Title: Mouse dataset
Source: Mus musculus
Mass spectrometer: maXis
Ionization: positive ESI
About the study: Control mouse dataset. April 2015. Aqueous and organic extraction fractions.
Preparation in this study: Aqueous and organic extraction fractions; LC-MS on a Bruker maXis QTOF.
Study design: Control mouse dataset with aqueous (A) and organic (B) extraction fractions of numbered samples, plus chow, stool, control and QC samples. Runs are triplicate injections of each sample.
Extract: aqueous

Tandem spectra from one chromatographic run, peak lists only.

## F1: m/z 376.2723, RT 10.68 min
strong (>30%): 311.190 339.221 112.028 293.177 321.208 131.000 329.199 223.046 244.148 322.216
medium (5-30%): 340.223 357.230 312.184 295.213 227.097 294.179 198.128 149.013 135.118 225.055 121.034 227.045

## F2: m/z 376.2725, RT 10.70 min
strong (>30%): 339.219 112.028 321.209 223.049 131.001 311.187 357.226 149.015 293.177
medium (5-30%): 329.200 244.150 294.180 135.116 322.213 340.227 114.030 100.988 301.163 331.222 312.190 341.219 273.097

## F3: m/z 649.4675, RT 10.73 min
strong (>30%): 339.219 321.208 340.220 311.191
medium (5-30%): 322.205 649.471 357.227 343.211 647.433 341.224 395.249 343.184 611.386 365.181 293.180 358.238 395.196 482.176 297.187 395.742 422.140 280.054

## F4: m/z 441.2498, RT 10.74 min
strong (>30%): 339.223 321.207
medium (5-30%): 340.219 357.227 322.218 311.191 293.173 358.074 421.165 319.199 401.166 205.929 333.002 323.221 145.050 381.174 417.211 125.996 225.960 245.984 344.197 398.129

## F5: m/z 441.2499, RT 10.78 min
strong (>30%): 321.208 339.219 357.233
medium (5-30%): 322.214 340.224 178.017 395.255 321.253 361.233 311.184 311.874 109.099 347.203 221.842 271.032 328.230 102.015 183.092 230.129 341.233 379.296 168.935

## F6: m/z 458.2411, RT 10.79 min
strong (>30%): 339.220 321.212 367.191 456.404
medium (5-30%): 357.229 131.000 368.195 322.212 397.327 212.043 340.222 413.191 125.002 302.758 112.029 227.013 339.291 383.065 422.046 433.137 360.262 281.173

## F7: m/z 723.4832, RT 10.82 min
strong (>30%): 367.194
medium (5-30%): 368.198 373.211 369.197 385.202 701.453 329.244 374.211 215.176 327.226 721.459
weak (<5%): 351.205 702.469 184.085 160.117 169.108

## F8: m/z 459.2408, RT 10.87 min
strong (>30%): 367.194 337.203
medium (5-30%): 368.197 457.351 457.401 355.176 131.005 133.035 339.220 318.179 320.201 373.254 194.006 47.914 224.017 131.998 456.406 291.115 144.100 147.994 158.999 220.076

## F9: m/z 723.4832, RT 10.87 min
strong (>30%): 367.193 373.210
medium (5-30%): 368.194 374.214 702.449 319.192 337.203 701.444 369.210 379.290 147.115 163.147 184.071 666.508 446.247 720.404 129.076 588.590 385.211 609.712 411.223 542.501

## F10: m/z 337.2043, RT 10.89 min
strong (>30%): 337.203 319.192 170.995 179.010 131.000
medium (5-30%): 225.039 185.009 189.007 320.198 191.034 239.057 235.101 174.988 144.998 167.004 142.999 199.004 179.033 184.987 167.037 181.036 156.988

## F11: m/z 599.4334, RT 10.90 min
strong (>30%): 337.205 319.194
medium (5-30%): 338.208 320.197 355.218
weak (<5%): 339.209

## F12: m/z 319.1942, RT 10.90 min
strong (>30%): 319.194
medium (5-30%): 147.116 119.086 128.982 239.098 110.973 121.104 303.207 317.175 171.030 153.019 137.094 135.120 140.987 185.050 167.038 107.086 175.103 236.097 181.094 97.061 201.159

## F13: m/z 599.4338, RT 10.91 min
strong (>30%): 337.205 319.194
medium (5-30%): 338.208 320.195 355.214

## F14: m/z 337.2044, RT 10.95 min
strong (>30%): 337.204 319.190 170.997 185.011 179.034 184.987 189.005 142.998
medium (5-30%): 165.021 198.999 174.992 131.002 156.978 169.011 140.989 182.991 211.024 167.038 158.976 320.191 110.973 151.004

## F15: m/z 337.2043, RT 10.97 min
strong (>30%): 337.202 319.192 170.994 185.007 174.991 189.006 191.000 144.996 176.982 167.010 187.004
medium (5-30%): 165.018 145.013 320.195 140.985 199.001 139.001 186.983 199.024 167.036 153.018 143.001

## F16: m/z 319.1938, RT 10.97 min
strong (>30%): 319.194
medium (5-30%): 161.132 110.974 133.101 121.099 209.082 168.045 133.030 149.134 263.231 111.981 137.059 97.966 119.088
weak (<5%): 136.122 152.121 111.116 107.088 253.138 261.977 189.106 50.933

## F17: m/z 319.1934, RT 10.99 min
strong (>30%): 319.193
medium (5-30%): 110.975 147.118 105.070 303.216 97.966 263.231 317.176 109.107 204.065 105.003 133.996 149.129 209.091
weak (<5%): 135.118 151.052 147.984 154.027 247.121 196.032 189.160 245.096

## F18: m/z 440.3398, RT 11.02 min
strong (>30%): 337.205 319.193 338.209 320.191
medium (5-30%): 355.215 121.104 341.201 165.163 263.239 245.229 321.203 176.158 95.087 335.206 133.101 221.190 181.094 109.098 190.054
weak (<5%): 207.171 356.221 361.244

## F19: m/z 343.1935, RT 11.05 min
strong (>30%): 337.203 319.194
medium (5-30%): 338.208 320.196 343.194 321.223 339.212 161.135 110.976 303.213 105.071 285.274 323.182 324.189 323.224 322.237 304.209 331.205 147.114 213.079 341.198 184.071

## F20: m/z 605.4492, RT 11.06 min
strong (>30%): 325.210
medium (5-30%): 326.215 337.202 341.197 369.209 323.186 367.193 184.073 327.218 368.202
weak (<5%): 319.192 370.217 322.230 338.211

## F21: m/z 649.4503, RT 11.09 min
strong (>30%): 369.210 367.193 370.214
medium (5-30%): 368.199
weak (<5%): 371.213 387.218 343.196

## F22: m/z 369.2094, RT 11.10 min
strong (>30%): 369.207
medium (5-30%): 367.192 338.195 133.028 321.198 213.076 251.093 341.189 261.115 273.114 269.103 187.004 313.162 249.005 229.125 227.993 251.125 323.144 281.107 120.091 267.078 214.088

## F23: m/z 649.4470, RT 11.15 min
strong (>30%): 369.209 367.191
medium (5-30%): 370.214 184.073 387.222 344.198 368.200 351.217 371.193 371.260 361.200 373.206 319.194

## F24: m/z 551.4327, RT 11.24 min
strong (>30%): 313.203 331.214 295.196
medium (5-30%): 257.247 314.207 285.224 332.216 343.193 349.223 296.192 303.738 276.217 506.348 367.192 297.209 350.231 239.238 333.212 294.739 105.071
weak (<5%): 276.258 321.026

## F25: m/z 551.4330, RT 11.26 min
strong (>30%): 313.204 331.214 295.193
medium (5-30%): 314.206 332.213 257.249 296.197 258.251 349.228 95.085 376.399 395.410 506.357 275.257 313.250 478.326 350.218 367.318 507.359
weak (<5%): 303.236 285.227 165.079

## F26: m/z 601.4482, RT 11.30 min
strong (>30%): 345.208 363.218
medium (5-30%): 343.194 301.210 325.210 337.202 346.216 361.208 344.199 303.214 304.215 319.191 341.302 364.219 347.209 321.222 543.329
weak (<5%): 329.235 239.236 355.216 323.230 326.213

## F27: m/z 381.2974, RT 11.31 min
strong (>30%): 313.203 295.193 331.214
medium (5-30%): 314.206 360.245 296.198 332.216 381.293 297.203 342.240 280.219 335.209 345.203
weak (<5%): 279.215 333.246 349.227 338.231 221.060 232.026 74.987 159.125 342.041

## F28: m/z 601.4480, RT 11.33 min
strong (>30%): 345.209 343.192 337.204 363.219 319.192 346.212
medium (5-30%): 325.211 321.227 344.193 301.210 240.246 303.211 179.139 327.210 339.224 302.149 302.210 339.233 322.234 355.214 364.224 381.229

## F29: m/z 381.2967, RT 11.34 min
strong (>30%): 313.205 331.213 295.193 360.247 296.205
medium (5-30%): 342.235 314.211 251.117 333.244 333.212 193.076 315.210 343.196 297.210 201.087 298.241 205.078 332.215 361.257 293.178 219.100 165.097

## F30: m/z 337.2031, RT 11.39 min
strong (>30%): 295.195 331.214 313.204
medium (5-30%): 296.197 337.202 314.207 332.218 153.023 170.992 319.195 174.992 313.060 320.201 335.217 124.966 157.108 171.037 223.110 140.982 99.083 195.091 166.163

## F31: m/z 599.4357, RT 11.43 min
strong (>30%): 337.204 319.197 343.195 345.208
medium (5-30%): 363.223 338.209 355.218 301.205 361.211 321.228 341.309 339.221 344.198 263.238 320.196 303.214 304.217 336.670 222.065 323.207 105.067 302.239

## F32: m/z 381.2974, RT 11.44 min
strong (>30%): 331.215 313.203 295.194 296.201
medium (5-30%): 360.247 332.218 343.243 339.218 172.987 319.195 275.074 340.228 174.984 145.016 361.249 297.198 199.025 185.013 293.173 152.983 218.114 317.048

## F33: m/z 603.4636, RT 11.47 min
strong (>30%): 339.220 321.210
medium (5-30%): 319.193 337.203 340.223 357.231 322.212 358.237 345.205 338.210
weak (<5%): 355.216 325.209

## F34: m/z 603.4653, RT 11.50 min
strong (>30%): 339.220 321.210
medium (5-30%): 357.231 340.223 322.212 358.233
weak (<5%): 337.207 319.191

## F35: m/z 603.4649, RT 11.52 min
strong (>30%): 339.221 321.210
medium (5-30%): 357.232 340.221 322.212 358.234
weak (<5%): 341.224

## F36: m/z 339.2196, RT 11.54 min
strong (>30%): 339.221 321.207
medium (5-30%): 189.004 319.179 171.010 185.010 199.022 295.191 322.208 221.069 174.995 188.029 287.150 106.064 165.018 172.043 202.876 107.090 114.978 130.998 227.036 181.060

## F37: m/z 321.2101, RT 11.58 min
strong (>30%): 321.210
medium (5-30%): 135.117 247.243 121.102 109.102 149.134 107.087 111.113 191.182 111.079 105.075 123.109 153.135 285.190 110.973 181.157 189.016 200.996 251.129 200.068 151.144 298.132

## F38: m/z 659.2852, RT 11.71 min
strong (>30%): 659.283
medium (5-30%): 377.237 323.241 339.222 151.149 337.277 174.001 324.222 355.185 345.887 378.254 200.998 270.107 252.072 480.805 485.310 391.159 460.159 341.248 345.224 238.058 334.151

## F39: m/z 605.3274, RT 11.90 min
strong (>30%): 339.220 321.210
medium (5-30%): 184.074 322.216 357.231 321.372 327.228 236.948 340.223 544.301 320.187 353.214 208.008 566.622 152.107 358.231 136.928 332.067 499.002 409.056 104.110 127.105

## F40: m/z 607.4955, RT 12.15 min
strong (>30%): 341.236 323.224 359.242 285.275 321.207 184.080
medium (5-30%): 360.253 354.295 159.142 136.919 324.219 344.150 51.899 331.773 331.265 184.133 200.091 303.940 425.406 138.876 423.102 507.269

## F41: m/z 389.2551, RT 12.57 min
strong (>30%): 362.256 264.263 371.259 180.958 162.947
medium (5-30%): 198.970 136.929 265.271 184.071 274.261 258.043 371.765 149.022 244.133 222.017 239.137 184.123 185.037 240.034 237.107 294.202 312.212

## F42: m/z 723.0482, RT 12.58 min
strong (>30%): 542.488 666.481
medium (5-30%): 146.980 543.490 667.482 184.073 520.509 502.492 280.265 539.519 682.446
weak (<5%): 185.078 723.047 693.512

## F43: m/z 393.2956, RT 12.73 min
strong (>30%): 393.298
medium (5-30%): 162.945 264.264 371.770 180.961 184.071 362.262 222.017 274.262 372.262 391.336 184.899 281.182 325.205 270.148 362.757 186.996 198.970 265.260 216.996 371.254 391.309

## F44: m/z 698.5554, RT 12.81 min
strong (>30%): 184.072
medium (5-30%): 264.266 412.809 501.085 479.933 124.995 563.363 558.254 281.011 111.116 124.120 346.895 389.099 417.203 520.492 395.058 521.706 679.524 645.088 190.961 384.048 695.387

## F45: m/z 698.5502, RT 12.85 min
strong (>30%): 184.073
medium (5-30%): 435.265 675.435 420.829 186.086 424.959 518.505 466.284 200.996 262.164 151.002 539.848 675.954 434.758 252.264 310.267 322.211 458.035 286.856 132.959 113.002 204.171

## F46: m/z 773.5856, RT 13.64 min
strong (>30%): 184.072 385.272 629.538
medium (5-30%): 185.075 628.539 630.538 392.292 341.304 125.002 773.587 342.306 386.271 307.297 343.310
weak (<5%): 133.100 186.079 635.531 294.308 105.070

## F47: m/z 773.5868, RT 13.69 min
strong (>30%): 184.073 385.272
medium (5-30%): 629.536 392.290 185.077 307.301 386.276 630.540 635.539
weak (<5%): 628.542 294.313 343.308 773.583

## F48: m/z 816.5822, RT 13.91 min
strong (>30%): 184.072 185.074
medium (5-30%): 757.501 758.496 146.978 816.581 813.596 815.057 674.517 186.079 804.559 508.358 165.159 506.363 504.344 478.321 755.498 814.547 526.327 812.603 805.543 124.997

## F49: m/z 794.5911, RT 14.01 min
strong (>30%): 184.073
medium (5-30%): 651.537 794.583 782.568 185.077 655.571 146.981 654.556 653.555 656.567 458.227 652.535 780.581 756.546 649.524 203.177 271.183 147.117 265.248 145.103 589.552 735.502

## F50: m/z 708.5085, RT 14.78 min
strong (>30%): 607.388 551.328 663.452 495.264 552.330 608.393 496.268
medium (5-30%): 664.455 439.201 609.394 553.333 440.205 665.454 607.496

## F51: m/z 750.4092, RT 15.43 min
strong (>30%): 709.380 710.383 711.380
medium (5-30%): 712.375 693.358 704.939 709.305 625.792 654.360 653.302 721.265
weak (<5%): 175.954 555.365 184.085 362.929 420.841 547.020 710.522 735.871

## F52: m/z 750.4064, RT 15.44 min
strong (>30%): 709.380 711.382 710.381
medium (5-30%): 712.378 695.355 466.727 709.133 148.991 180.982 693.345 582.018 707.203 135.116 437.901 654.300 117.966 369.986 632.417 682.594 696.007 698.734 422.934

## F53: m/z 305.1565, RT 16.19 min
strong (>30%): 305.156
medium (5-30%): 246.218 240.210 124.120 161.127 269.923 213.239 216.975 221.099 303.146 259.147 223.092 181.097 248.149 228.899 208.137 215.890 256.218 288.199 107.965 262.929 175.145

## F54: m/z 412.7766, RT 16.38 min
strong (>30%): 337.206 319.194 124.998
medium (5-30%): 338.208 320.197 323.225 341.233 359.245 163.016 339.211 355.213 198.966 321.202 324.223 136.998 180.958 280.817 181.025 324.247 240.089 347.226 363.216

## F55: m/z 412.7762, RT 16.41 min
strong (>30%): 319.193 337.204 338.207
medium (5-30%): 320.198 163.016 323.226 124.999 339.216 341.234 359.247 355.214 184.069 162.947 321.200 181.028 370.832 220.902 166.064 258.040 311.200 340.220 341.200

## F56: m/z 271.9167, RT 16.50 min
strong (>30%): 174.900 156.889 192.909 214.922 132.929
medium (5-30%): 160.923 158.925 144.924 140.918 192.936 188.917 146.902 112.919 112.900 212.826 219.887 248.906 188.783 127.004 157.880 163.903 213.105

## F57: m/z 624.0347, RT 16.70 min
strong (>30%): 622.029
medium (5-30%): 540.006 477.989

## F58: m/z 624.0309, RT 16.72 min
strong (>30%): 622.028
medium (5-30%): 540.005 558.016
weak (<5%): 477.988 393.969

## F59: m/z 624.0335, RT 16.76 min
strong (>30%): 622.028
medium (5-30%): 540.005
weak (<5%): 477.987 455.988 393.968
